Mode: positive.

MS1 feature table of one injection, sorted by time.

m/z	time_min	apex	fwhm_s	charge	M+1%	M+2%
185.992	3.53	1.1e1	4	-	-	-
366.131	3.53	1.1e1	3	-	-	-
349.133	3.53	1.0e1	4	-	-	-
117.095	3.55	5.6e1	3	-	-	-
163.103	3.55	4.8e1	3	-	-	-
325.160	3.55	3.7e1	2	-	-	-
342.189	3.55	3.7e1	2	-	-	-
441.145	3.55	1.1e1	5	-	-	-
680.087	3.59	4.5e1	4	-	-	-
615.167	3.59	1.0e1	4	-	-	-
607.608	3.60	5.9e1	3	-	-	-
583.685	3.60	5.0e1	5	-	-	-
1164.315	3.60	4.4e1	3	-	-	-
580.721	3.60	1.9e1	4	-	-	-
629.152	3.60	1.8e1	3	-	-	-
159.977	3.63	8.6e0	4	-	-	-
158.968	3.64	4.0e1	3	-	-	-
130.161	3.64	2.0e1	4	-	-	-
113.970	3.64	4.5e1	8	-	-	-
295.173	3.65	5.8e1	3	-	-	-
565.174	3.65	2.0e1	4	-	-	-
368.119	3.65	1.6e1	3	-	-	-
128.959	3.67	2.8e1	5	-	-	-
155.008	3.68	2.5e1	4	-	-	-
609.195	3.68	1.8e1	4	-	-	-
201.016	3.68	1.8e1	5	-	-	-
525.217	3.70	8.7e0	4	-	-	-
263.145	3.70	2.7e1	6	-	-	-
158.008	3.70	1.1e1	8	-	-	-
112.024	3.71	8.9e0	9	-	-	-
158.967	3.72	4.7e1	22	-	-	-
102.094	3.72	2.8e1	14	-	-	-
130.971	3.73	2.4e1	12	-	-	-
155.002	3.74	2.5e1	4	-	-	-
128.955	3.75	2.4e1	6	-	-	-
747.832	3.75	1.1e1	3	-	-	-
114.975	3.75	8.1e0	8	-	-	-
408.193	3.76	5.7e1	3	-	-	-
338.558	3.77	3.0e1	4	-	-	-
209.131	3.77	1.2e1	4	-	-	-
608.622	3.78	4.3e1	6	-	-	-
1774.476	3.79	3.5e1	3	-	-	-
636.077	3.79	1.6e1	6	-	-	-
1775.430	3.79	1.4e1	4	-	-	-
1799.413	3.79	1.1e1	5	-	-	-
1739.440	3.80	5.6e1	3	1	67	-
680.069	3.80	4.7e1	5	-	-	-
1796.353	3.80	3.1e1	4	-	-	-
1213.211	3.80	2.3e1	4	-	-	-
318.209	3.80	1.6e1	4	-	-	-
1246.225	3.81	1.0e1	3	-	-	-
603.140	3.81	5.5e1	6	-	-	-
607.615	3.81	5.1e1	7	-	-	-
681.086	3.81	4.4e1	5	-	-	-
603.148	3.82	4.4e1	8	-	-	-
675.103	3.82	2.2e1	5	-	-	-
683.078	3.82	1.8e1	6	-	-	-
128.956	3.85	1.5e1	3	-	-	-
545.144	3.85	1.4e1	4	-	-	-
634.562	3.86	1.2e1	3	-	-	-
246.201	3.86	3.2e1	2	-	-	-
592.127	3.88	3.9e1	2	-	-	-
588.148	3.88	1.7e1	4	-	-	-
130.974	3.90	2.1e1	8	-	-	-
128.959	3.90	1.2e1	3	-	-	-
1229.252	3.91	3.3e1	3	-	-	-
385.140	3.92	3.1e1	2	-	-	-
649.131	3.92	2.9e1	3	-	-	-
627.168	3.93	4.7e1	4	-	-	-
448.107	3.93	1.6e1	4	-	-	-
788.223	3.95	2.5e1	3	-	-	-
177.068	3.96	2.4e1	6	-	-	-
115.965	3.97	1.2e1	4	-	-	-
552.307	3.97	5.0e1	4	-	-	-
113.967	3.98	3.5e1	10	-	-	-
130.970	3.98	2.2e1	6	-	-	-
338.073	3.99	5.8e1	4	-	-	-
291.186	3.99	4.6e1	3	-	-	-
355.081	3.99	4.1e1	5	-	-	-
186.968	3.99	1.8e1	3	-	-	-
360.218	4.01	2.6e1	2	-	-	-
111.023	4.01	2.3e1	6	-	-	-
443.136	4.01	1.6e1	4	-	-	-
610.262	4.02	3.2e1	3	-	-	-
272.122	4.03	4.6e1	2	-	-	-
660.818	4.03	3.1e1	2	-	-	-
155.007	4.03	1.7e1	3	-	-	-
619.085	4.04	4.3e1	4	-	-	-
1185.242	4.04	4.2e1	4	-	-	-
587.151	4.05	5.6e1	3	-	-	-
664.084	4.05	4.3e1	3	-	-	-
445.126	4.05	3.5e1	3	-	-	-
665.085	4.05	3.1e1	4	-	-	-
593.134	4.05	2.6e1	5	-	-	-
452.242	4.06	5.5e1	4	-	-	-
567.356	4.06	5.4e1	4	-	-	-
565.402	4.06	3.9e1	3	-	-	-
1520.329	4.06	3.6e1	3	-	-	-
1167.257	4.06	1.8e1	3	-	-	-
1294.196	4.08	4.7e1	2	1	104	-
587.145	4.08	4.7e1	4	-	-	-
102.098	4.08	2.3e1	7	-	-	-
583.133	4.08	1.1e1	4	-	-	-
788.242	4.09	2.6e1	3	-	-	-
640.300	4.10	1.8e1	4	-	-	-
618.077	4.14	5.8e1	3	-	-	-
603.129	4.14	2.8e1	4	-	-	-
529.138	4.14	1.1e1	7	-	-	-
566.523	4.15	3.0e1	5	-	-	-
1747.364	4.15	2.7e1	4	-	-	-
580.149	4.15	1.0e1	4	-	-	-
1187.263	4.15	9.1e0	4	-	-	-
592.127	4.16	5.8e1	4	2	47	-
603.113	4.16	3.4e1	4	-	-	-
610.278	4.16	3.1e1	8	-	-	-
566.508	4.16	2.8e1	3	-	-	-
330.558	4.16	2.3e1	6	-	-	-
1152.282	4.16	1.9e1	3	-	-	-
571.178	4.16	9.1e0	5	-	-	-
665.093	4.17	2.2e1	5	-	-	-
1746.387	4.17	1.6e1	3	-	-	-
303.153	4.18	2.7e1	3	-	-	-
618.572	4.18	9.1e0	5	-	-	-
159.108	4.19	4.5e1	3	-	-	-
634.240	4.21	4.1e1	3	-	-	-
577.173	4.21	3.3e1	4	-	-	-
445.291	4.21	9.4e0	3	-	-	-
957.246	4.22	1.1e1	3	-	-	-
610.266	4.24	3.2e1	7	-	-	-
113.969	4.25	3.7e1	11	-	-	-
627.714	4.25	9.1e0	3	-	-	-
111.024	4.25	2.1e1	10	-	-	-
155.005	4.25	2.0e1	7	-	-	-
625.161	4.26	9.1e0	6	-	-	-
614.159	4.27	1.3e1	5	-	-	-
633.131	4.28	4.4e1	4	-	-	-
1245.277	4.29	4.6e1	4	-	-	-
618.165	4.29	3.1e1	3	-	-	-
1189.330	4.29	2.3e1	3	-	-	-
1211.333	4.29	1.8e1	3	-	-	-
346.243	4.30	2.5e1	3	-	-	-
317.059	4.30	1.1e1	5	-	-	-
158.013	4.31	1.6e1	8	-	-	-
435.240	4.31	1.6e1	5	-	-	-
143.113	4.31	1.0e1	3	-	-	-
621.622	4.31	9.1e0	3	-	-	-
338.095	4.32	5.6e1	4	-	-	-
593.161	4.32	4.2e1	9	-	-	-
666.203	4.32	2.6e1	5	-	-	-
463.133	4.32	8.1e0	2	-	-	-
110.027	4.32	8.1e0	5	-	-	-
110.021	4.33	1.1e1	4	-	-	-
100.513	4.33	9.1e0	4	-	-	-
535.157	4.34	4.6e1	4	-	-	-
102.098	4.34	2.0e1	3	-	-	-
449.121	4.34	1.4e1	4	-	-	-
815.235	4.35	4.4e1	3	1	33	-
111.024	4.35	2.3e1	4	-	-	-
113.969	4.35	5.1e1	7	-	-	-
128.958	4.35	3.4e1	7	-	-	-
741.223	4.35	1.5e1	3	-	-	-
158.968	4.37	4.4e1	16	-	-	-
542.212	4.38	5.5e1	3	-	-	-
799.149	4.38	3.3e1	4	-	-	-
613.160	4.38	1.2e1	4	-	-	-
771.230	4.39	3.6e1	4	-	-	-
756.183	4.39	2.3e1	3	-	-	-
143.114	4.40	1.8e1	2	-	-	-
128.953	4.40	1.4e1	3	-	-	-
840.128	4.41	3.8e1	4	-	-	-
632.054	4.41	1.0e1	3	-	-	-
785.203	4.41	5.6e1	4	-	-	-
1464.307	4.41	3.6e1	4	-	-	-
665.097	4.41	2.2e1	3	-	-	-
177.059	4.41	1.4e1	3	-	-	-
841.137	4.42	4.6e1	4	1	53	-
626.433	4.42	3.2e1	4	-	-	-
373.263	4.42	3.2e1	3	-	-	-
803.215	4.42	2.3e1	2	-	-	-
219.111	4.43	5.0e1	2	-	-	-
647.170	4.43	4.8e1	4	-	-	-
559.062	4.43	2.2e1	5	-	-	-
202.095	4.46	2.0e1	5	-	-	-
112.023	4.46	1.3e1	10	-	-	-
581.167	4.47	5.0e1	4	-	-	-
804.124	4.47	2.2e1	3	-	-	-
737.094	4.48	5.3e1	3	-	-	-
346.248	4.48	3.1e1	2	-	-	-
128.960	4.48	2.8e1	11	-	-	-
235.185	4.48	2.0e1	7	-	-	-
158.007	4.48	1.4e1	6	-	-	-
737.766	4.49	2.3e1	5	-	-	-
566.171	4.51	2.6e1	7	-	-	-
578.164	4.51	1.4e1	5	-	-	-
111.986	4.51	1.1e1	4	-	-	-
597.194	4.55	4.2e1	5	-	-	-
594.162	4.55	3.6e1	5	-	-	-
564.373	4.55	2.7e1	3	-	-	-
624.162	4.55	1.2e1	6	-	-	-
115.971	4.55	1.0e1	5	-	-	-
496.229	4.56	4.6e1	3	-	-	-
579.168	4.57	3.8e1	5	-	-	-
112.021	4.57	1.6e1	6	-	-	-
579.186	4.57	4.9e1	4	-	-	-
155.006	4.58	2.3e1	4	-	-	-
798.679	4.58	1.6e1	2	-	-	-
813.668	4.58	1.0e1	3	-	-	-
791.200	4.59	4.3e1	3	-	-	-
302.218	4.59	3.9e1	2	-	-	-
612.189	4.59	2.2e1	4	-	-	-
143.123	4.59	1.5e1	4	-	-	-
462.272	4.61	1.8e1	4	-	-	-
155.002	4.61	1.8e1	4	-	-	-
169.981	4.61	1.3e1	3	-	-	-
110.020	4.61	9.1e0	4	-	-	-
163.137	4.62	4.7e1	3	-	-	-
107.077	4.62	2.0e1	4	-	-	-
100.513	4.62	8.1e0	9	-	-	-
481.240	4.63	2.8e1	5	-	-	-
111.988	4.63	1.0e1	5	-	-	-
233.090	4.64	3.3e1	3	-	-	-
312.136	4.65	2.2e1	4	-	-	-
647.312	4.66	1.0e1	3	-	-	-
303.063	4.68	2.9e1	3	-	-	-
289.996	4.68	2.7e1	5	-	-	-
608.388	4.68	2.0e1	3	-	-	-
128.960	4.69	2.8e1	5	-	-	-
565.147	4.70	2.3e1	4	-	-	-
182.991	4.70	1.5e1	5	-	-	-
548.041	4.73	3.1e1	4	-	-	-
831.257	4.74	4.5e1	4	-	-	-
452.128	4.74	2.6e1	5	-	-	-
735.911	4.74	1.9e1	4	-	-	-
521.103	4.76	2.0e1	4	-	-	-
698.733	4.76	1.2e1	3	-	-	-
317.063	4.76	9.1e0	3	-	-	-
130.973	4.77	3.3e1	24	-	-	-
110.026	4.77	1.1e1	6	-	-	-
596.176	4.81	4.1e1	4	-	-	-
112.018	4.82	1.4e1	11	-	-	-
827.690	4.84	5.3e1	3	-	-	-
428.084	4.84	4.0e1	3	-	-	-
165.061	4.84	3.2e1	3	-	-	-
625.288	4.84	2.4e1	4	-	-	-
833.227	4.85	5.9e1	4	-	-	-
195.068	4.85	1.7e1	5	-	-	-
805.436	4.85	3.7e1	6	-	-	-
808.096	4.85	2.5e1	5	-	-	-
829.169	4.85	1.9e1	4	-	-	-
840.172	4.86	1.3e1	4	-	-	-
1574.463	4.86	1.2e1	3	-	-	-
1625.384	4.87	4.2e1	3	-	-	-
1595.383	4.87	3.4e1	5	-	-	-
1541.433	4.88	5.9e1	3	-	-	-
797.673	4.88	3.5e1	3	-	-	-
565.160	4.88	3.1e1	7	-	-	-
785.218	4.88	2.9e1	3	-	-	-
787.207	4.89	2.5e1	5	-	-	-
794.208	4.89	1.9e1	8	-	-	-
566.174	4.89	1.2e1	6	-	-	-
708.107	4.90	1.9e1	3	-	-	-
625.190	4.90	4.9e1	4	-	-	-
182.989	4.92	1.9e1	5	-	-	-
706.327	4.93	1.6e1	5	-	-	-
464.131	4.93	1.3e1	4	-	-	-
515.168	4.94	5.7e1	4	-	-	-
175.153	4.94	4.4e1	5	-	-	-
112.019	4.95	1.8e1	5	-	-	-
155.004	4.96	2.7e1	11	-	-	-
355.129	4.96	5.9e1	4	-	-	-
177.062	4.96	1.7e1	3	-	-	-
582.175	4.96	1.6e1	5	-	-	-
624.291	4.97	5.4e1	6	-	-	-
102.093	4.97	2.0e1	10	-	-	-
201.015	4.98	1.5e1	5	-	-	-
271.093	4.98	1.1e1	4	-	-	-
100.511	4.98	9.1e0	16	-	-	-
596.177	4.99	5.4e1	2	-	-	-
624.278	5.00	5.5e1	5	-	-	-
626.277	5.01	1.6e1	4	-	-	-
185.992	5.01	1.7e1	9	-	-	-
594.280	5.02	5.1e1	8	-	-	-
625.297	5.02	2.5e1	2	-	-	-
661.180	5.02	1.9e1	3	-	-	-
673.227	5.02	1.4e1	4	-	-	-
158.007	5.02	1.2e1	8	-	-	-
1330.312	5.03	2.9e1	2	1	76	-
701.181	5.03	2.6e1	3	-	-	-
655.197	5.04	3.4e1	4	-	-	-
112.964	5.05	8.7e0	4	-	-	-
706.299	5.06	1.7e1	4	-	-	-
831.223	5.06	1.4e1	5	-	-	-
596.296	5.07	1.3e1	3	-	-	-
112.023	5.07	1.8e1	6	-	-	-
115.972	5.07	1.1e1	2	-	-	-
158.013	5.10	1.2e1	4	-	-	-
581.156	5.11	1.7e1	5	-	-	-
570.199	5.12	3.4e1	4	-	-	-
554.276	5.12	1.8e1	3	-	-	-
111.987	5.12	1.2e1	5	-	-	-
551.184	5.13	3.2e1	3	-	-	-
553.268	5.13	2.8e1	5	-	-	-
209.163	5.14	5.6e1	4	-	-	-
182.980	5.14	1.7e1	2	-	-	-
727.204	5.14	9.1e0	5	-	-	-
594.273	5.15	4.7e1	5	-	-	-
774.248	5.15	1.4e1	5	-	-	-
110.024	5.16	1.1e1	5	-	-	-
655.189	5.17	3.5e1	4	-	-	-
336.193	5.17	3.4e1	4	-	-	-
115.971	5.17	1.4e1	4	-	-	-
186.963	5.18	1.5e1	10	-	-	-
111.023	5.18	3.7e1	52	-	-	-
130.973	5.18	3.5e1	30	-	-	-
271.073	5.19	3.2e1	3	-	-	-
655.205	5.20	3.7e1	3	-	-	-
105.040	5.23	3.6e1	2	-	-	-
191.147	5.23	2.1e1	3	-	-	-
123.050	5.23	2.6e1	4	-	-	-
761.270	5.23	2.0e1	4	-	-	-
858.197	5.25	3.0e1	2	-	-	-
158.005	5.25	1.3e1	4	-	-	-
579.176	5.25	1.2e1	3	-	-	-
102.096	5.26	2.9e1	30	-	-	-
201.015	5.27	1.3e1	4	-	-	-
493.676	5.28	3.2e1	4	-	-	-
1352.338	5.28	3.0e1	3	-	-	-
633.095	5.28	2.6e1	4	-	-	-
111.989	5.28	1.5e1	6	-	-	-
1531.320	5.29	5.3e1	4	-	-	-
758.214	5.29	3.0e1	5	-	-	-
541.126	5.29	1.4e1	6	-	-	-
588.091	5.29	6.0e1	6	-	-	-
592.058	5.29	4.8e1	2	-	-	-
1477.414	5.29	2.7e1	3	1	104	-
1042.189	5.29	1.6e1	4	-	-	-
522.258	5.30	5.6e1	6	1	31	-
525.134	5.30	4.6e1	5	-	-	-
565.186	5.31	1.7e1	3	-	-	-
1501.322	5.31	1.6e1	3	-	-	-
1024.221	5.31	1.2e1	4	-	-	-
1037.168	5.31	1.2e1	4	-	-	-
867.247	5.32	1.0e1	5	-	-	-
301.079	5.34	4.2e1	4	-	-	-
149.141	5.34	1.9e1	3	-	-	-
816.216	5.34	1.8e1	4	-	-	-
158.010	5.34	8.1e0	6	-	-	-
195.147	5.35	3.2e1	3	-	-	-
801.240	5.35	3.1e1	4	-	-	-
182.993	5.35	2.0e1	5	-	-	-
155.005	5.36	2.6e1	4	-	-	-
110.021	5.38	1.9e1	5	-	-	-
100.511	5.39	9.8e0	10	-	-	-
128.958	5.40	3.7e1	4	-	-	-
757.200	5.40	1.3e1	3	-	-	-
112.022	5.40	1.5e1	7	-	-	-
209.084	5.42	9.1e0	4	-	-	-
111.989	5.44	1.9e1	7	-	-	-
115.967	5.44	1.3e1	4	-	-	-
128.960	5.45	3.1e1	4	-	-	-
169.988	5.45	9.1e0	7	-	-	-
175.156	5.48	4.7e1	5	-	-	-
805.268	5.48	2.3e1	3	-	-	-
179.078	5.48	1.1e1	3	-	-	-
111.024	5.49	4.9e1	9	-	-	-
744.229	5.49	4.8e1	4	-	-	-
175.158	5.49	3.9e1	6	-	-	-
191.107	5.49	1.0e1	4	-	-	-
745.225	5.50	3.9e1	6	-	-	-
829.245	5.51	1.7e1	5	-	-	-
128.953	5.52	2.8e1	6	-	-	-
727.205	5.52	2.0e1	4	-	-	-
671.200	5.53	5.4e1	5	-	-	-
711.199	5.54	2.2e1	3	-	-	-
158.012	5.54	1.0e1	3	-	-	-
651.263	5.54	9.1e0	5	-	-	-
130.973	5.55	2.7e1	4	-	-	-
716.197	5.55	1.6e1	6	-	-	-
803.245	5.56	3.3e1	3	-	-	-
112.964	5.56	1.0e1	2	-	-	-
835.275	5.56	5.1e1	3	-	-	-
285.182	5.56	2.0e1	3	-	-	-
595.322	5.59	2.4e1	5	-	-	-
781.171	5.59	1.1e1	4	-	-	-
201.014	5.60	1.7e1	4	-	-	-
804.276	5.61	1.3e1	5	-	-	-
111.988	5.61	1.3e1	3	-	-	-
468.248	5.63	4.7e1	4	-	-	-
145.933	5.63	9.1e0	4	-	-	-
128.957	5.64	4.1e1	26	-	-	-
766.305	5.65	2.4e1	4	-	-	-
158.007	5.66	1.2e1	9	-	-	-
142.972	5.67	1.1e1	3	-	-	-
201.019	5.67	1.8e1	4	-	-	-
494.150	5.67	1.8e1	5	-	-	-
998.311	5.67	9.1e0	6	-	-	-
568.192	5.68	2.2e1	4	-	-	-
860.217	5.69	1.2e1	2	-	-	-
130.974	5.70	3.5e1	16	-	-	-
100.511	5.70	1.1e1	10	-	-	-
